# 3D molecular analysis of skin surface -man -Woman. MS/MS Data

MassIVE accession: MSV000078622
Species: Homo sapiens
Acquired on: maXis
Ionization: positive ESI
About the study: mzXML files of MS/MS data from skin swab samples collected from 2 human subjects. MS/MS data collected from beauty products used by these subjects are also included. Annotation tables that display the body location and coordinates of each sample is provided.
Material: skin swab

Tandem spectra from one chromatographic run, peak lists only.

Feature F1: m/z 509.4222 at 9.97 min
169.9812 172
190.9658 191
215.0934 210
226.9482 263
270.9749 201
271.1485 186
304.9693 182
318.7918 186
352.8071 196
356.9010 110
375.9322 210
383.0697 72
413.2574 29
421.2211 239
421.9280 182
425.1678 186
464.1369 86
465.3854 201
467.3667 148
470.9144 158
471.1304 29
474.3108 33
503.2416 172
506.4299 177
507.1691 182
507.3326 640
507.7923 272
509.4165 999

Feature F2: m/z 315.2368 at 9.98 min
104.0793 628
127.8370 400
135.0027 656
148.9714 442
169.8282 528
184.1709 328
247.0079 699
260.7212 485
267.1684 628
296.2773 171
300.1127 428
302.0880 457
311.8475 171
313.0084 699
313.2108 999

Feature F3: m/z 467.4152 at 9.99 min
149.9422 754
197.9677 773
226.9455 791
242.0101 829
263.8768 622
265.9629 528
270.9814 961
285.8337 547
295.8219 678
311.1766 452
315.0080 396
316.0226 999
358.0600 641
369.8141 302
421.3518 905
460.2135 603
464.7888 961
465.2437 660
465.3081 565

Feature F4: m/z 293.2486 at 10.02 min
142.1168 123
143.1222 98
158.9666 215
160.1317 999
161.1355 252

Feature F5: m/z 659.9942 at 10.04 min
114.8966 280
133.0832 161
174.1502 196
218.1895 178
231.7644 36
255.2707 107
295.1853 36
297.1649 149
359.1602 262
394.0180 244
412.4200 166
454.8875 345
488.1233 250
524.3659 172
527.3871 315
537.1255 202
569.2138 202
572.9949 190
593.7114 363
604.4131 232
640.3520 161
649.5903 238
656.3395 280
657.3676 999
657.4456 291
658.3799 375

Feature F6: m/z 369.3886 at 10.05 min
89.0940 149
172.0005 567
183.0947 648
195.0827 527
217.1940 378
223.9864 634
233.0507 527
233.9783 378
248.9664 513
264.0414 581
267.2624 446
267.2917 216
268.7220 297
285.2617 648
304.9655 378
324.3259 999
367.2196 513
367.2959 702
367.3722 581

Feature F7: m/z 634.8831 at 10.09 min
125.1330 671
158.9690 790
226.9524 671
227.9503 850
255.9674 686
288.8797 701
294.9868 671
309.2720 671
310.2711 567
328.0106 656
362.9274 999
381.2950 567
430.9049 970
465.2092 641
480.9080 597
498.9161 731
499.8968 775
566.8956 805
574.8873 790
597.3584 820
608.7211 880
609.0502 925
631.2076 760
631.5627 597
631.9229 627
632.0679 627
632.1138 820
632.1580 716

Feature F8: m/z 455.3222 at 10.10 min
191.9462 300
252.8723 363
270.9908 279
285.9814 265
301.9872 217
313.1840 210
314.2097 245
332.0056 175
347.9674 210
359.1788 293
364.1026 231
384.9060 370
385.0387 196
388.8439 217
388.9381 56
391.1982 384
419.2336 182
419.7635 314
423.2488 238
424.3386 119
451.3794 300
452.7970 245
453.2545 203
455.3201 999

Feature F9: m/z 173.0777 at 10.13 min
89.2086 147
125.1285 65
161.1166 153
173.0766 999
